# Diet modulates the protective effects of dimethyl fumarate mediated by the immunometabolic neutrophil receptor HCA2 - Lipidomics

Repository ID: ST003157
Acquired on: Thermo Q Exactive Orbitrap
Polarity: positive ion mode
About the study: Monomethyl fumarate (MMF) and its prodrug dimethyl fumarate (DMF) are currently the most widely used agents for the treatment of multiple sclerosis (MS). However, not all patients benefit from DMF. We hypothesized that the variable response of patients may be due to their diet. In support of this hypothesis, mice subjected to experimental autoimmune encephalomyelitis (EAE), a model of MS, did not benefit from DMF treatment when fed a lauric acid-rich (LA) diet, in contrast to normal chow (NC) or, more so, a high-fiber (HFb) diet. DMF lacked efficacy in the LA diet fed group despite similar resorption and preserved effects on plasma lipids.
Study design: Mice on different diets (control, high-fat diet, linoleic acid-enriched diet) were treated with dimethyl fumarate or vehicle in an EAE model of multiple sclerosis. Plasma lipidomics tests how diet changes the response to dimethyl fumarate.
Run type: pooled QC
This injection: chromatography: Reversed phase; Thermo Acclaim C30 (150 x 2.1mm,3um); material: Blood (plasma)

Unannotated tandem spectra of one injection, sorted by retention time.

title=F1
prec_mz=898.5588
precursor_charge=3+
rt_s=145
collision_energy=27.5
309.279   86
351.233   65
546.935   71
593.627   75
600.027   70
776.968   99
1726.189   97
1821.627   100

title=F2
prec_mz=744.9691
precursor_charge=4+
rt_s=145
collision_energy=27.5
205.702   49
260.604   55
309.282   88
331.057   57
581.199   64
626.188   60
1058.714   68
1262.410   88
1309.081   65
1606.362   72
1701.121   90
1850.706   100
1851.262   70
2220.979   77

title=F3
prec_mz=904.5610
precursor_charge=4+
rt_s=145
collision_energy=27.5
309.280   100
398.732   49
480.072   53
568.351   80
590.336   69
1192.414   67
1229.922   61

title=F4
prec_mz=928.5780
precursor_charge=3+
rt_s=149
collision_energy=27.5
211.779   46
215.028   49
226.518   51
279.099   58
283.179   66
309.278   100
366.120   56
401.618   77
495.489   71
575.339   77
831.172   73
867.027   71
995.156   74
1282.724   87
1549.799   99
1557.968   85
1771.745   96
2766.345   95

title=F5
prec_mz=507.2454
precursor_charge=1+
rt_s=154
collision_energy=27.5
51.928   5
91.951   30
146.982   69
193.921   6
361.276   8
383.257   10
507.250   100

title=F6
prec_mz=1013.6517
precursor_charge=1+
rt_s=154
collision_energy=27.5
77.996   2
86.097   4
89.060   3
91.948   3
91.954   5
104.107   57
160.146   2
173.944   2
184.074   100
220.047   2
242.940   2
244.921   2
248.304   2
344.301   2
363.367   2
435.881   2
476.314   3
494.326   18
502.329   2
520.341   15
567.329   2
579.263   2

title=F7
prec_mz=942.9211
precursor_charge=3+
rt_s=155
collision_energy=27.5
218.574   56
307.263   100
309.281   63
573.077   68
580.823   69
658.193   68

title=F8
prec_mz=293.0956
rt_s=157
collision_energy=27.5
67.064   24
91.949   37
91.954   37
132.066   60
143.036   28
160.061   100
269.336   27

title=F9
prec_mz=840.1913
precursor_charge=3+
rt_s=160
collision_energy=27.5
177.113   41
282.384   34
307.264   100
309.281   56
314.120   37
317.590   31
325.208   39
399.964   38
1269.029   50
1908.707   45
2479.206   53

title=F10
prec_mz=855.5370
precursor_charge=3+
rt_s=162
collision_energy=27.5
177.113   33
226.467   10
261.720   10
262.314   9
274.223   11
283.175   18
307.264   33
309.280   100
310.283   23
327.203   13
331.896   11
409.187   14
488.167   15
525.467   14
1419.977   16

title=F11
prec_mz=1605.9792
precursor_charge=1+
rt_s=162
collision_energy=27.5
110.652   9
124.218   10
146.982   14
155.471   11
246.514   17
300.039   17
483.250   100
484.255   23
507.249   43
542.322   32
566.320   23
1053.613   25

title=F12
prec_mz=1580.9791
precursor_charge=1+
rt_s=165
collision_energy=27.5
115.779   8
134.237   7
162.284   9
167.686   7
181.038   9
195.925   9
200.970   10
252.086   11
278.991   10
306.231   12
381.676   11
480.223   13
483.250   100
542.326   47
1202.754   15
1403.030   15

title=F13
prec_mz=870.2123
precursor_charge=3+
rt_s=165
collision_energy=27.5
180.215   7
181.909   5
184.074   7
186.004   6
195.121   7
307.261   14
309.280   100
310.286   19
535.181   9
2580.651   13

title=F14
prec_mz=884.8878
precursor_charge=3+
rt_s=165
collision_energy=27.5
207.441   6
283.175   12
307.264   15
309.280   100
310.284   11
321.301   9
459.576   10
514.375   10
1226.571   10

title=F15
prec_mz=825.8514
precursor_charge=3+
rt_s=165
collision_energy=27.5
177.112   24
239.150   19
250.584   15
309.279   100
343.775   15
498.877   19
924.506   18
1740.280   24

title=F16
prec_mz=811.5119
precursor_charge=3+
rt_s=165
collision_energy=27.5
177.112   19
203.110   7
228.642   6
232.527   7
283.176   14
302.074   8
307.266   9
309.280   100
310.284   24
350.431   8
795.003   10
1285.281   10

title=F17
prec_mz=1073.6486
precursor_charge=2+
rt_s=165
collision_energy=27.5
148.069   30
158.649   37
172.242   31
195.576   35
201.615   33
202.728   35
323.182   39
483.253   73
542.322   100

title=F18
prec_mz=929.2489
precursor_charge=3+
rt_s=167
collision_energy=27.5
199.963   6
309.279   100
310.283   24
371.230   13
621.223   10
677.250   10
727.787   10
768.059   9
786.562   11
1061.140   11
1092.915   10
2033.474   11
2292.652   13

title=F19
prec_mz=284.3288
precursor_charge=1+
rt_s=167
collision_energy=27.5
91.953   3
284.332   100

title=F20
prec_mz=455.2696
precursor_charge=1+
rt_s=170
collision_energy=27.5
57.070   3
85.053   27
90.037   5
91.953   4
119.073   3
120.081   32
121.089   4
146.060   17
152.053   19
161.072   6
163.112   5
175.087   7
176.095   5
186.092   5
189.103   13
203.119   58
235.091   90
236.098   79
237.107   8
343.148   6
399.211   100
455.272   6

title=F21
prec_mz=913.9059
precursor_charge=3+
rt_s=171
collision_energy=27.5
199.096   5
215.282   4
223.719   5
239.150   4
243.123   4
269.546   4
275.875   4
283.176   4
306.897   4
307.264   6
309.280   100
310.282   18
316.039   4
371.230   5
415.257   6
491.795   5
532.675   5
547.354   7
702.022   5
773.956   5
2429.414   7

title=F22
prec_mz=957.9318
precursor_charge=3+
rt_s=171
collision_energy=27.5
232.802   7
272.341   7
306.973   9
309.279   100
310.284   13
387.705   7
766.653   8
1477.811   13

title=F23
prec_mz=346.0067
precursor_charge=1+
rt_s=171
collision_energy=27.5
91.950   62
279.005   42
291.975   47
301.999   42
302.032   100

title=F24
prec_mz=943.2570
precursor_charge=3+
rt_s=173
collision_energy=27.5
293.703   5
309.280   100
310.286   14
327.204   6
404.666   5
456.077   6
463.256   8
467.031   6
518.325   6
1081.851   7

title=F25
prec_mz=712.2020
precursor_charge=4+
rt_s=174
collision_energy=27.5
197.424   23
283.262   30
299.936   28
309.279   100
387.269   30
476.517   31
601.260   33
1563.137   49
1802.668   39
1874.115   47

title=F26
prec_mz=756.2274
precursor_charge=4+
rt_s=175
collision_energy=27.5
298.332   7
309.280   100
310.283   22
390.023   7
499.623   7
750.813   10
782.127   8
977.644   9
2277.813   10

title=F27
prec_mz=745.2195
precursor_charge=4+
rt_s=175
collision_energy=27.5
215.556   7
283.175   8
309.279   100
310.283   17
318.402   8
422.329   10
429.506   10
567.303   9

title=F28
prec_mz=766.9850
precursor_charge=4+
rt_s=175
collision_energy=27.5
221.140   6
241.817   5
283.177   6
283.265   11
309.280   100
310.284   27
327.202   7
355.239   6
371.229   7
558.836   6
607.479   7
977.912   7
988.796   7
1815.908   9

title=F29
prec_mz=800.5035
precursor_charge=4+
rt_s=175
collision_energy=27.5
283.177   13
309.280   100
310.285   27
327.202   9
978.607   11
999.132   13
1388.829   12
2161.018   12
2973.589   14

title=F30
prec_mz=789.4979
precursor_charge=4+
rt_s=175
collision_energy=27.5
239.248   6
247.082   6
283.266   12
309.280   100
310.283   19
337.182   9
367.742   8
540.596   9
652.179   9
853.358   12
948.705   8
1881.560   12

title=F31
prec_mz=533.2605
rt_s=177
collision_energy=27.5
59.911   26
65.992   27
91.952   88
124.972   31
146.983   73
167.209   33
184.074   42
190.093   27
400.036   36
533.264   100

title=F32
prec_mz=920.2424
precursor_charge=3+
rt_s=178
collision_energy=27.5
212.019   28
213.314   30
283.264   100
309.279   74
479.663   36
944.170   44
1970.792   50
2742.189   49

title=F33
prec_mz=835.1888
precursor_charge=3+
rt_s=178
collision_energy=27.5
177.112   31
184.073   12
187.222   7
239.151   9
243.123   9
283.177   9
291.746   10
309.280   100
310.283   20
615.172   10
979.767   10
980.990   10
984.765   11
1291.321   12
1359.207   13
1462.920   13

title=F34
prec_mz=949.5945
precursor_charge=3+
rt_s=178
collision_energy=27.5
208.537   48
246.534   54
283.264   100
309.281   87
310.284   73
317.589   60
401.839   55
597.719   64
607.754   67
655.969   68
816.444   84
1068.798   87
2208.807   94

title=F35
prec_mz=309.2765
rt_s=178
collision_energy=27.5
91.952   50
226.045   97
228.023   35
254.248   38
289.243   30
309.280   100

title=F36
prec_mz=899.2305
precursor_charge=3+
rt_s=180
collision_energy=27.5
255.728   3
261.631   3
283.177   8
287.148   4
292.081   3
298.557   3
309.280   100
309.315   6
310.285   7
327.202   8
349.326   3
553.017   4
577.209   3
758.770   4
948.722   4
1399.903   4
1791.882   5
1825.328   4
2157.332   4

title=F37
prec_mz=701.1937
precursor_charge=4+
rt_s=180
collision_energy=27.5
222.719   20
302.456   22
309.280   100
555.367   25
762.039   27
839.503   35
1581.957   34

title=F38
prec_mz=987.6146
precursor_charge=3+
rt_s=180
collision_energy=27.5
293.646   8
309.279   100
310.283   12
489.453   13

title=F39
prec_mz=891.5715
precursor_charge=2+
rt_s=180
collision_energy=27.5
133.087   100
137.060   14
167.252   13
177.113   55
179.823   14
184.073   38
237.111   16
256.217   17
283.264   43
284.268   24
301.321   17
307.263   91
309.278   30
415.253   24
507.698   21
534.648   23
546.354   35
969.566   27
989.950   27
1579.826   29

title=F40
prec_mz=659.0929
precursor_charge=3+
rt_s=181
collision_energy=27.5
148.947   33
158.446   42
232.266   40
256.275   48
309.278   100
393.029   68
415.525   55
452.401   56
525.137   66
550.322   61
1227.274   73

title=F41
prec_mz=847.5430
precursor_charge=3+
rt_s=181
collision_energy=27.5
177.112   40
187.942   12
268.842   16
283.175   17
283.264   45
284.267   24
291.152   14
307.263   100
309.281   28
327.200   18
338.315   15
381.241   16
409.500   20
510.020   17
537.868   19
751.067   19
872.743   19
1008.268   22

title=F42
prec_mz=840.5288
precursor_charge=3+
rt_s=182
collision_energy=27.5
175.097   5
177.113   14
195.123   4
230.742   3
239.150   4
254.224   3
265.252   3
283.177   7
309.280   100
310.284   12
327.203   4
371.232   4
375.202   4
415.257   4
622.462   4
675.856   4
706.103   4
778.779   4
1545.320   4
2109.515   5

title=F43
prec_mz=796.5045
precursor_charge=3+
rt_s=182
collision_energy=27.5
167.624   4
177.112   23
239.150   9
253.102   5
283.177   8
283.265   5
287.149   7
309.280   100
310.284   23
408.932   6
416.018   5
420.723   5
518.864   7
1046.358   8
1358.506   7
1367.719   7

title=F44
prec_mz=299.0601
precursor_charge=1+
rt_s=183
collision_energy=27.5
91.950   2
112.100   2
155.965   1
193.778   1
267.001   1
281.051   8
283.030   4
285.009   1
299.063   100

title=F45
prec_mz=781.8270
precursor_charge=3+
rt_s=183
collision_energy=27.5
177.112   14
178.742   8
209.186   9
232.242   8
246.603   8
283.175   19
307.264   12
309.279   100
310.284   10
353.224   10
371.229   10
523.960   12
524.308   10
530.504   12
855.493   12

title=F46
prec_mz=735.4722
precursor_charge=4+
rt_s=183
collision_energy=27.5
214.425   16
216.463   15
309.280   100
310.283   22
853.828   22
1408.815   32
2103.166   32

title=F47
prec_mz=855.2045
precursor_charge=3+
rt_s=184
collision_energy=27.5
177.113   16
195.123   4
199.096   3
221.139   4
239.150   5
283.176   7
287.149   4
309.280   100
310.282   14
321.143   2
327.202   5
331.175   3
358.492   2
371.231   3
375.201   2
415.256   2
419.232   4
463.254   2
525.035   2
527.370   2
567.685   3
1653.443   3

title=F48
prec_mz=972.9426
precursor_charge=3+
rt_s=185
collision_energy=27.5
309.279   100
310.284   17
481.653   9
2205.245   15

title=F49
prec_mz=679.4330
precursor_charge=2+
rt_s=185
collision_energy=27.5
101.568   30
112.803   35
113.337   33
133.087   66
163.290   36
183.175   33
184.075   41
309.281   100
433.984   42
453.166   39
460.881   44
612.495   41
637.090   42
994.354   43

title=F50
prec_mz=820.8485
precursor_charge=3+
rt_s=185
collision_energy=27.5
177.112   21
195.124   7
211.164   5
221.138   6
283.177   6
309.279   100
310.284   26
331.177   8
375.205   6
548.248   8
609.909   6
784.044   8
908.141   9

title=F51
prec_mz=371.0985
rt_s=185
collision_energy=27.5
62.041   22
80.034   21
91.058   70
91.949   100
154.105   24
233.117   23
238.219   27
285.011   80
288.239   28
356.698   25

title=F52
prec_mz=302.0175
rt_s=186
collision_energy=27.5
62.061   30
91.952   55
112.100   100
229.133   38
230.098   34

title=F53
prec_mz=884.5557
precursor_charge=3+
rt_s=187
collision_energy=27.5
199.099   2
221.138   2
225.114   2
239.151   6
283.176   3
287.151   4
309.280   100
310.283   16
321.436   2
327.203   4
331.177   2
371.229   5
375.203   3
415.257   3
454.400   2
459.250   5
463.258   3
510.428   2
518.326   8
801.417   2
1270.557   2

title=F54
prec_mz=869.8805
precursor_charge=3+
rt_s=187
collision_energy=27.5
195.123   3
221.139   4
239.150   3
243.122   3
247.241   2
265.254   2
283.176   7
307.263   10
309.280   100
310.284   17
327.202   5
331.179   4
371.230   5
375.203   3
415.254   3
419.228   2
449.428   2
456.995   2
459.284   3
644.024   2
680.490   2
853.969   2

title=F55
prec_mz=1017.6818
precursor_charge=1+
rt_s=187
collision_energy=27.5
86.097   4
91.949   1
104.107   26
184.074   100
478.331   4
496.341   17
504.343   1
522.358   5

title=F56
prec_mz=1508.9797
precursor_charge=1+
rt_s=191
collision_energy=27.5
104.107   100
106.912   3
146.982   3
251.011   2
313.274   3
459.250   91
459.311   3
518.324   84
528.995   3
726.336   2
1081.695   3
1118.329   2
1146.642   3

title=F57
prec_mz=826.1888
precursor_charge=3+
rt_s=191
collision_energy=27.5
175.097   5
177.112   17
199.097   4
221.139   4
239.149   7
243.122   4
283.176   11
283.265   5
307.264   11
309.279   100
310.283   15
327.203   6
331.177   5
375.205   3
415.256   3
419.234   4
463.264   4
646.103   3
1111.723   4
1162.747   4
1352.033   4
1669.991   5

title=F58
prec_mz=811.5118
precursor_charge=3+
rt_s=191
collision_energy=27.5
170.103   3
171.669   3
175.097   3
177.113   20
178.697   3
180.824   3
186.307   2
195.124   3
239.149   7
276.851   3
283.176   5
283.263   3
287.151   3
309.280   100
310.284   16
371.227   5
597.060   4
980.817   4
988.673   5
1378.785   4
1696.902   5

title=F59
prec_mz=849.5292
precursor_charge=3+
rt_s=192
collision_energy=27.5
177.112   14
190.791   4
309.280   100
310.282   12
397.352   7
551.318   7
734.596   7
1157.964   7
1191.284   8
1230.539   8
1905.256   9

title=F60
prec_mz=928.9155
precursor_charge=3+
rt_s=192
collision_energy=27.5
221.139   6
309.280   100
310.284   21
517.806   6
1140.100   7

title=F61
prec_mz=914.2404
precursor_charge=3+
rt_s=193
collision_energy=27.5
309.280   100
310.283   9
403.980   5
607.776   6
759.293   6
1122.824   7
1476.591   7
2405.132   8

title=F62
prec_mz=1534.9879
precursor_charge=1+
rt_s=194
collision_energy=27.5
115.733   13
209.770   15
267.983   18
270.738   15
371.586   14
459.250   86
485.264   53
518.322   100
544.335   62
650.442   16

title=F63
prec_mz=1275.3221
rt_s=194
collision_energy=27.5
91.948   44
91.954   38
104.107   100
395.205   20
459.246   25
670.454   18
